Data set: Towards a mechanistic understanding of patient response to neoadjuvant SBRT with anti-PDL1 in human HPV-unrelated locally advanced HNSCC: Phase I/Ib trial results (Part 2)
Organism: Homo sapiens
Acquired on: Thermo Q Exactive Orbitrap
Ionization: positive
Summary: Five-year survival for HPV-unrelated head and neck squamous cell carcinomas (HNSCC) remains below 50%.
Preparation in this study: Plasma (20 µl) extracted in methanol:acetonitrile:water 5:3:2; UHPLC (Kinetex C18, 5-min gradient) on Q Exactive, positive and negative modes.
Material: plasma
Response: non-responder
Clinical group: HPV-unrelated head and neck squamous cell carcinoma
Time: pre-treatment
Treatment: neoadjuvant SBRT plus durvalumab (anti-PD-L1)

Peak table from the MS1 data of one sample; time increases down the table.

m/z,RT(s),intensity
99.092,262,2.5e4
152.071,262,2.4e4
97.040,262,2.4e4
112.076,262,2.1e4
152.036,262,2.0e4
297.897,263,2.2e4
212.986,263,2.9e4
209.003,263,2.5e4
166.943,263,2.4e4
299.912,263,2.3e4
135.117,263,2.1e4
101.011,263,3.6e4
191.001,263,3.0e4
123.080,263,2.6e4
166.999,263,2.4e4
211.131,264,2.1e4
205.045,265,2.3e4
70.492,265,2.2e4
99.080,266,2.2e4
112.520,266,1.0e5
181.122,266,2.0e4
157.994,267,4.6e4
177.087,267,2.3e4
389.988,267,3.6e4
203.994,267,3.2e4
101.011,267,3.0e4
116.082,267,2.8e4
187.984,267,2.7e4
152.036,267,2.7e4
305.017,267,2.6e4
118.065,267,2.5e4
179.991,267,2.2e4
159.084,267,2.1e4
187.960,267,2.1e4
113.107,267,4.0e4
129.979,267,3.0e4
217.959,267,2.9e4
142.097,267,2.8e4
148.933,267,2.7e4
333.914,267,2.4e4
189.087,267,2.2e4
137.096,268,2.4e4
83.536,269,2.8e4
173.030,269,2.1e4
145.980,269,3.1e4
101.011,269,3.0e4
193.999,269,2.5e4
173.081,269,2.2e4
172.018,269,2.1e4
143.107,270,2.4e4
237.020,270,2.2e4
297.861,270,2.9e4
110.522,270,2.4e5
94.546,270,2.4e4
287.980,270,2.2e4
102.509,271,2.2e4
125.060,271,1.9e4
234.947,271,1.7e4
129.054,271,2.8e4
172.997,271,2.3e4
165.091,271,1.8e4
126.055,272,2.8e4
241.216,272,2.2e4
195.138,272,2.4e4
389.988,272,2.2e4
117.028,272,2.0e4
83.536,273,2.1e4
193.999,273,2.3e4
220.051,273,2.3e4
297.861,273,2.2e4
139.087,273,2.1e4
111.080,273,2.0e4
189.087,273,2.0e4
84.960,273,1.9e4
135.080,274,2.6e4
128.971,274,2.3e4
153.936,274,2.1e4
250.147,274,1.9e4
107.950,274,1.9e4
139.039,275,2.3e4
215.979,275,3.0e4
205.045,275,2.4e4
118.028,275,1.9e4
115.039,275,1.9e4
187.984,276,2.5e4
110.060,276,2.2e4
83.037,276,2.0e4
110.522,276,1.4e5
118.978,277,2.9e4
129.055,277,2.7e4
389.988,277,2.6e4
99.092,277,2.1e4
269.283,277,1.9e4
172.996,277,1.9e4
213.185,277,1.8e4
198.978,278,2.3e4
252.174,278,2.3e4
167.070,278,2.0e4
102.508,278,1.9e4
99.014,278,1.4e5
235.169,278,2.7e4
227.200,278,1.8e4
68.993,278,1.8e4
184.026,278,1.6e4
298.895,279,2.0e4
124.978,279,1.9e4
83.536,279,2.7e4
139.087,279,2.1e4
157.993,280,3.0e4
212.003,280,2.8e4
117.980,280,2.1e4
281.922,280,2.0e4
247.943,280,1.9e4
173.030,280,1.8e4
203.994,280,2.5e4
107.950,280,2.4e4
195.138,280,2.1e4
153.936,280,2.0e4
250.147,280,1.9e4
199.001,281,2.6e4
166.981,281,2.1e4
142.097,281,2.0e4
99.014,281,1.1e5
290.886,281,2.1e4
252.174,281,2.0e4
271.226,281,1.6e4
101.011,282,2.7e4
211.131,282,2.3e4
96.515,282,2.3e4
118.943,282,1.7e4
83.037,282,1.6e4
199.998,283,2.7e4
191.992,283,2.2e4
152.036,283,2.2e4
105.520,283,2.2e4
378.041,283,2.1e4
297.861,283,1.9e4
165.091,283,1.9e4
136.022,283,1.9e4
122.547,283,7.5e4
132.035,283,2.3e4
99.014,284,1.0e5
326.936,284,2.3e4
129.091,285,2.2e4
111.080,285,1.9e4
298.894,285,2.1e4
116.082,285,1.9e4
166.004,285,1.9e4
209.153,285,1.9e4
130.123,285,1.6e4
167.070,285,1.6e4
294.862,286,2.1e4
159.084,286,1.9e4
208.039,286,2.2e4
112.520,286,5.7e4
276.896,286,2.4e4
145.980,286,2.1e4
305.018,286,2.0e4
247.943,286,1.8e4
101.011,287,3.0e4
159.945,288,1.7e4
94.545,288,2.1e4
105.520,288,2.0e4
152.036,289,2.5e4
290.886,289,2.3e4
187.984,289,1.9e4
110.522,289,1.2e5
297.897,289,2.6e4
153.936,289,2.6e4
304.891,289,2.5e4
267.901,289,2.4e4
436.342,289,2.3e4
281.922,289,2.3e4
110.060,289,1.7e4
132.035,290,2.9e4
191.993,290,2.5e4
111.080,290,2.1e4
112.519,290,4.8e4
101.011,290,2.6e4
214.988,290,2.3e4
236.956,290,2.0e4
149.966,290,1.9e4
96.515,290,2.2e4
121.966,290,2.0e4
93.070,291,2.0e4
252.174,291,1.7e4
99.014,291,1.0e5
157.994,291,2.5e4
127.112,291,2.1e4
91.028,291,1.9e4
99.092,292,2.5e4
203.994,292,2.3e4
137.133,292,2.2e4
173.081,292,2.5e4
99.014,293,8.7e4
116.082,293,1.8e4
101.011,293,3.0e4
105.520,293,2.2e4
129.054,294,2.1e4
389.988,294,1.6e4
99.014,296,8.2e4
270.899,296,2.0e4
107.950,296,1.7e4
110.060,296,2.3e4
149.988,296,2.2e4
110.519,296,2.0e4
136.022,296,2.0e4
116.082,296,1.8e4
83.038,296,1.8e4
212.003,296,1.7e4
101.011,297,2.6e4
111.080,297,1.9e4
173.081,298,1.8e4
107.019,298,1.8e4
269.283,298,1.8e4
129.054,298,2.5e4
297.897,298,1.8e4
